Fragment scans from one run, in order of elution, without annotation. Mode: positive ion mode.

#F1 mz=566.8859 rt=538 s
112.872 26
158.966 100
161.015 28
226.949 38
274.211 24
311.287 27
412.235 26
426.500 26
564.373 90
565.322 25

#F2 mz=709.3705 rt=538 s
122.096 100
158.965 61
174.942 34
265.964 31
311.296 27
371.162 36
439.153 36
652.441 31
706.485 32
707.466 39

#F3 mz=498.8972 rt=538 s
158.966 100
160.964 25
184.889 29
199.206 27
226.955 48
268.004 28
286.150 27
425.272 27
489.788 38
496.338 34

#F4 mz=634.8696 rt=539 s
122.095 35
145.051 34
158.965 36
166.098 34
226.953 100
260.145 33
282.282 34
370.042 36
598.584 33
632.446 35

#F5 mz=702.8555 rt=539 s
150.126 27
158.964 64
226.953 100
230.926 25
265.956 39
345.175 24
382.224 26
475.269 30
548.817 26
700.508 29

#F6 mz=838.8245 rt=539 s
158.967 41
226.951 100
228.946 18
279.081 23
281.066 18
329.241 26
362.928 35
390.986 17
430.905 29
433.230 18

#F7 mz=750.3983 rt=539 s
631.426 6
653.319 7
693.352 31
694.356 15
695.348 14
696.353 5
709.382 100
710.385 46
711.381 53
712.384 19

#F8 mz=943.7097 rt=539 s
226.951 78
265.962 51
284.339 43
362.923 59
469.907 55
589.332 47
719.467 98
831.609 100
832.599 78
940.626 50

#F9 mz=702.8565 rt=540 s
158.965 100
197.979 19
226.952 80
236.134 17
261.103 19
294.940 21
295.950 19
309.174 19
634.513 17
669.464 17

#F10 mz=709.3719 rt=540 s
158.966 95
197.972 64
216.930 60
371.166 79
447.929 64
603.415 73
642.491 75
707.188 74
707.507 100
709.367 79

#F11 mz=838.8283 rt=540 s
135.010 18
158.965 49
173.075 18
226.954 100
284.926 21
298.909 18
351.065 20
362.928 76
430.919 42
607.435 19

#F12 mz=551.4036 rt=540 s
123.120 36
129.982 28
129.997 27
224.052 29
280.992 28
313.183 45
365.184 28
548.350 31
549.433 28
551.410 100

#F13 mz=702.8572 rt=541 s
158.963 39
199.996 13
200.196 12
226.951 100
227.960 13
265.965 20
313.321 15
362.926 16
459.334 12
617.459 12

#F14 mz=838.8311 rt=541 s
132.898 15
158.963 36
174.200 17
226.952 100
227.955 15
228.956 21
294.949 19
362.931 35
430.912 19
665.439 16

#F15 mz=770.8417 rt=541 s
107.968 14
135.923 14
158.967 21
216.204 14
226.953 100
227.959 24
264.928 13
362.933 30
430.907 14
479.314 13

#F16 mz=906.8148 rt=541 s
158.963 30
226.953 100
232.296 18
285.015 22
331.142 18
362.929 46
363.931 19
430.088 18
430.920 50
561.267 18

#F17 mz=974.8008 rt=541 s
129.984 17
158.965 59
226.953 100
265.967 26
294.939 28
362.923 49
415.240 20
430.912 73
498.900 28
565.732 18

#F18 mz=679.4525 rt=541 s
226.955 17
311.281 22
342.183 17
381.186 18
551.324 23
563.537 16
625.099 17
676.989 16
677.477 41
679.461 100

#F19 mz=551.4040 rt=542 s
123.120 46
136.108 52
298.283 46
298.344 64
299.358 47
319.139 56
331.332 47
408.253 50
543.552 54
551.409 100

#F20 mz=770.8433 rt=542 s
158.965 45
226.953 100
227.957 15
229.007 12
294.943 10
362.929 46
419.492 10
430.916 12
498.891 10
739.539 10

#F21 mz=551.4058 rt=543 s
107.087 72
198.151 68
298.348 75
298.905 60
366.223 68
378.389 85
423.357 68
507.257 76
518.860 69
551.413 100

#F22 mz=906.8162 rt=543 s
226.953 100
228.956 12
243.940 12
275.204 13
294.929 19
299.056 21
362.926 24
430.919 26
471.355 14
906.829 19

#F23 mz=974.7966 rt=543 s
105.879 11
158.963 24
226.951 100
257.082 12
269.081 12
362.929 48
366.921 13
430.916 31
447.901 17
500.746 15

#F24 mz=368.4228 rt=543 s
129.991 36
211.185 30
274.132 33
274.178 27
283.266 40
289.036 31
324.147 27
324.333 36
325.341 32
368.419 100

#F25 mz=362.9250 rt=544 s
127.900 41
158.963 100
226.948 56
228.919 16
238.753 5
288.249 70
301.156 30
347.182 34
348.177 47
348.690 25

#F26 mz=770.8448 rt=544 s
106.949 12
158.965 58
211.000 13
226.954 100
228.957 12
362.925 54
430.901 16
434.894 14
727.454 13
768.647 15

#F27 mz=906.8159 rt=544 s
208.849 11
209.010 11
226.952 100
283.264 13
355.081 10
362.937 26
364.926 14
428.315 10
429.086 11
430.913 27

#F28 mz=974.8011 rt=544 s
158.964 75
226.953 100
232.102 24
362.929 92
363.922 25
430.912 74
498.899 48
500.894 23
566.888 35
596.896 24

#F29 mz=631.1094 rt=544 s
129.986 15
158.966 31
168.940 22
226.952 100
227.954 16
252.878 17
265.962 14
391.348 15
563.373 16
588.499 15

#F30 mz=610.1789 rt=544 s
149.045 45
221.085 83
266.997 58
285.007 100
299.059 45
303.019 37
355.074 54
400.980 41
418.983 46
608.426 47

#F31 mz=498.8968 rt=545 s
124.034 38
158.876 40
158.966 100
158.999 32
176.972 35
184.889 31
211.755 37
226.952 98
240.988 32
395.846 38

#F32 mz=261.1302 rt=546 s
114.045 36
172.064 42
174.119 37
215.055 42
229.086 45
231.099 37
245.108 38
245.126 71
248.128 48
261.133 100

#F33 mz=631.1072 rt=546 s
158.964 65
226.952 100
375.168 11
392.180 12
409.146 15
417.823 11
464.785 12
517.969 14
521.344 13
629.401 18

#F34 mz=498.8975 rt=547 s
135.024 9
140.110 9
158.964 100
180.025 15
182.891 12
226.951 12
237.104 9
252.878 10
259.055 9
496.339 9

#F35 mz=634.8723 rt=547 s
158.966 69
177.020 10
226.954 100
227.956 14
310.323 10
342.006 10
620.668 10
631.424 14
632.470 12
633.366 11

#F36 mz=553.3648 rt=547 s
145.961 20
156.078 20
252.875 24
282.280 26
369.220 37
503.231 21
521.317 26
550.625 100
551.328 22
551.628 41

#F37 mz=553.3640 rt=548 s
145.964 39
158.962 46
216.942 40
226.959 40
230.927 37
283.268 55
299.352 68
550.624 100
551.410 72
551.630 64

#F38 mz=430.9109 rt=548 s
111.090 43
158.965 100
226.953 29
231.005 23
241.151 27
260.248 25
311.297 64
313.300 23
365.112 31
429.308 53

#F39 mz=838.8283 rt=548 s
158.965 19
226.953 100
265.962 8
294.936 11
362.931 39
430.911 37
513.020 8
542.393 8
634.850 8
636.355 8

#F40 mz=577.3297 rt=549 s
103.104 25
129.993 37
240.961 100
242.953 52
282.283 28
373.139 29
388.201 32
409.141 37
462.364 28
544.281 30

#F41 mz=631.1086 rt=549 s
117.068 20
158.963 48
168.937 18
226.956 100
283.276 18
294.944 16
447.359 15
586.864 18
587.370 17
631.109 26

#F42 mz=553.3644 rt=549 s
108.082 27
140.948 27
158.999 30
298.345 100
312.300 39
365.230 27
517.293 31
550.625 73
551.104 26
551.627 69

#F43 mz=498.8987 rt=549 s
158.967 100
164.948 13
182.896 11
226.952 28
266.888 14
284.258 14
346.241 14
481.364 13
496.764 12
497.186 15

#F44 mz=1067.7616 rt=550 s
226.953 33
416.879 22
537.395 47
538.414 36
551.394 23
551.423 29
553.374 100
554.281 26
554.385 68
787.818 24

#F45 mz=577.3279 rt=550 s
168.939 81
186.945 54
196.947 56
211.032 60
240.964 62
241.960 53
409.151 100
411.147 69
528.283 75
538.811 55

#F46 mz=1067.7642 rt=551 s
226.954 12
314.177 9
320.880 10
536.129 10
537.390 36
538.392 11
553.369 100
554.375 26
555.370 25
556.347 10

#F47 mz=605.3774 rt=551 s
105.071 24
133.893 22
231.117 21
265.018 25
270.977 23
281.059 21
537.396 100
538.388 30
557.985 27
560.299 24

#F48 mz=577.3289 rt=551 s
168.938 51
170.935 28
175.028 21
186.950 32
240.958 100
242.957 51
373.957 23
409.136 21
411.130 24
577.335 21

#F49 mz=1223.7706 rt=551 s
240.961 15
409.142 14
411.140 13
577.336 100
578.338 59
579.335 63
580.345 14
709.396 16
710.381 13
711.364 14

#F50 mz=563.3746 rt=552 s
109.110 24
158.962 47
226.956 69
323.831 30
395.303 34
405.313 25
538.810 23
542.985 43
561.399 37
563.380 100

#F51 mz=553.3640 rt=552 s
115.963 100
119.956 57
259.927 46
298.350 43
313.176 42
322.926 39
527.962 41
550.624 93
551.413 61
551.621 61

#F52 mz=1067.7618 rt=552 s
232.921 12
315.169 12
430.913 11
537.396 34
538.395 12
551.420 14
553.372 100
554.371 35
556.373 16
590.929 11

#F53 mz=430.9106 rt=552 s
107.089 39
158.963 67
171.906 33
196.895 30
310.277 31
311.297 100
311.342 28
340.168 27
365.112 24
429.301 31

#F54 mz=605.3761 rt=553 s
177.945 56
226.963 51
267.005 74
299.067 98
537.393 100
538.394 76
557.307 54
586.978 75
603.458 55
603.583 55

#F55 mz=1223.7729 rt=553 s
226.950 13
371.080 13
409.151 14
456.863 12
577.336 100
578.333 30
579.330 70
580.339 34
709.378 35
711.382 31

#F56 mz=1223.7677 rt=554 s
176.073 14
411.146 21
577.332 100
577.384 17
578.336 33
579.339 30
580.341 14
709.380 20
711.367 14
1021.351 14

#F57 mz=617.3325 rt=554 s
162.945 24
164.953 25
168.937 23
172.952 26
183.106 25
189.071 26
220.973 31
240.959 100
409.149 25
411.145 34

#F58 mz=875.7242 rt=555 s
106.953 21
158.966 21
197.938 21
203.993 17
226.957 38
264.905 18
478.172 23
536.991 18
537.392 100
539.391 27

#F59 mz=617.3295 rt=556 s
147.946 42
159.971 39
168.934 47
222.948 73
232.951 68
242.956 100
303.232 40
411.839 50
518.837 45
615.392 39

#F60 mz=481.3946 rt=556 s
111.044 53
123.122 100
140.138 56
158.961 59
171.888 59
178.075 62
255.069 55
314.131 58
342.262 64
343.262 70

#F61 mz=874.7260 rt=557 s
203.053 17
212.041 17
250.172 18
356.872 17
420.809 19
537.393 100
538.399 57
539.399 33
632.248 18
810.638 20

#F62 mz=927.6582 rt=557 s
260.938 37
360.868 42
413.259 58
457.782 42
517.813 38
537.400 51
538.397 100
765.608 39
851.719 38
924.018 38

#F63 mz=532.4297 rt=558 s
105.002 67
115.028 100
142.992 77
143.017 74
172.126 98
244.077 81
436.762 79
482.372 77
507.804 70
529.371 70

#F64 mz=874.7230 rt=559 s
310.322 29
365.127 48
537.388 75
537.396 94
538.274 39
538.404 100
539.360 37
539.401 51
608.671 40
782.469 34

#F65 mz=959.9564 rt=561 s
226.950 100
227.116 36
240.910 40
402.917 38
571.050 43
605.651 36
636.319 39
676.388 36
719.632 42
727.201 36

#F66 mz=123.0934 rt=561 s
106.067 48
106.104 40
107.072 100

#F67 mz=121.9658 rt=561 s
106.066 100
107.074 28

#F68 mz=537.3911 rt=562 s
95.008 18
142.835 17
229.923 18
330.966 18
369.303 19
374.758 17
409.323 16
437.770 17
522.766 21
537.396 100

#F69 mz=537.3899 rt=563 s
205.982 100
232.930 88
250.946 89
361.830 91
377.294 81
379.916 77
386.313 77
393.848 77
406.132 83
459.837 78

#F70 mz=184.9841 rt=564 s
96.999 41
97.969 54
98.960 62
99.967 49
100.958 100
101.954 65
118.968 76
126.967 79
128.965 96
137.961 54

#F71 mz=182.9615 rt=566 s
97.970 30
98.968 78
99.969 34
101.949 100
113.961 42
116.972 30
125.985 29
126.974 74
128.947 32
143.977 33

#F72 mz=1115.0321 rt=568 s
148.938 14
164.022 14
174.992 14
176.017 14
193.995 16
194.036 100
195.044 23
196.033 75
613.745 14
768.685 18

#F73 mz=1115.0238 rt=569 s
179.003 16
190.003 16
194.036 100
195.041 17
196.034 72
197.040 14
204.033 17
406.160 20
600.855 15
922.939 22

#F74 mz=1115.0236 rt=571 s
147.005 9
152.833 6
154.944 6
192.021 12
193.093 7
193.957 6
194.036 100
195.036 17
196.037 51
206.036 6

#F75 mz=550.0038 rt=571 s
115.960 100
259.841 36
293.817 39
299.932 39
343.403 60
345.815 42
394.785 37
395.260 38
434.379 37
448.289 36

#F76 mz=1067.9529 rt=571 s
105.029 43
157.951 42
164.987 64
166.983 73
176.979 88
660.678 44
689.093 40
731.029 42
757.782 39
1001.932 100

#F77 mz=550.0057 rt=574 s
115.960 100
146.902 23
164.045 35
296.779 23
302.927 27
435.856 22
448.272 25
485.249 27
530.196 24
546.567 26

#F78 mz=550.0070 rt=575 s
113.963 93
115.962 100
117.954 63
168.983 60
341.931 61
343.262 70
424.287 63
435.736 61
487.764 69
525.948 98

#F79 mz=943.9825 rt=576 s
426.336 46
553.134 36
569.657 49
636.606 40
754.788 33
776.502 34
809.631 43
863.880 33
922.455 40
943.988 100

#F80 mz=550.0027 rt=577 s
115.958 100
116.964 66
119.956 32
133.990 46
139.033 36
163.945 34
316.857 43
449.693 37
469.158 33
481.988 33

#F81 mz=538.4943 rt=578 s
333.796 62
356.835 74
382.726 100
395.477 76
401.313 70
427.787 64
433.251 74
442.836 76
481.280 62
517.103 65

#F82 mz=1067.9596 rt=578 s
104.951 43
147.956 40
152.993 59
164.985 44
166.986 46
174.981 100
176.982 87
787.365 42
859.976 54
983.925 39

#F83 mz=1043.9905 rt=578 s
122.994 100
140.988 46
141.007 38
143.009 51
194.040 43
721.844 39
822.891 60
858.500 41
882.452 39
887.437 47

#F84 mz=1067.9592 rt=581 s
164.985 54
174.979 79
176.969 47
324.939 63
479.331 100
542.202 56
542.902 49
566.019 57
883.369 49
891.087 48

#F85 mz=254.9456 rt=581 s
132.904 48
155.979 45
165.899 49
168.927 43
169.924 100
178.922 46
201.923 54
214.906 58
225.876 45
252.966 43

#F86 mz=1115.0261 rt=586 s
125.949 11
176.028 9
190.008 11
194.034 100
195.038 19
196.032 72
204.024 12
221.006 9
311.122 15
838.113 11

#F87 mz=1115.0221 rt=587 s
145.058 11
176.029 12
192.022 12
193.940 11
194.036 100
195.793 11
196.033 37
197.035 17
360.967 11
380.809 11

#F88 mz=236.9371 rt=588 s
111.988 27
134.901 28
134.978 35
143.090 28
149.953 29
167.919 100
178.926 31
183.907 32
198.931 35
204.952 32

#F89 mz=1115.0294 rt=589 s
163.978 22
176.026 23
194.036 100
196.036 76
212.100 18
223.987 18
615.447 18
789.976 20
796.574 17
831.064 21

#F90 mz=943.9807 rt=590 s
181.022 51
472.306 46
506.508 41
516.754 51
523.705 42
528.164 41
581.758 46
618.755 47
626.646 48
943.985 100

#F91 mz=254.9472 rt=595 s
124.047 51
146.076 55
160.906 42
165.906 47
183.908 100
193.915 59
195.908 54
198.939 51
205.913 55
225.054 54

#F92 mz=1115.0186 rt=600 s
147.838 23
194.035 63
194.060 27
196.032 100
198.108 25
443.883 41
587.726 28
767.068 29
865.676 25
951.158 26

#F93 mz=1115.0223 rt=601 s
137.018 36
176.020 35
192.016 34
194.035 100
195.045 36
196.035 91
198.112 28
537.194 33
879.268 44
940.580 23

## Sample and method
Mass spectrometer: maXis
Study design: Spectral library of NIH Natural Product Library compounds, each acquired as a single pure compound at 10 µM in methanol by LC-MS/MS. There is no biological comparison; the runs serve as reference spectra.
Run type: standard
Method: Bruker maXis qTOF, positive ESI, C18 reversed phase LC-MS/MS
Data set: NIH Natural Products Library
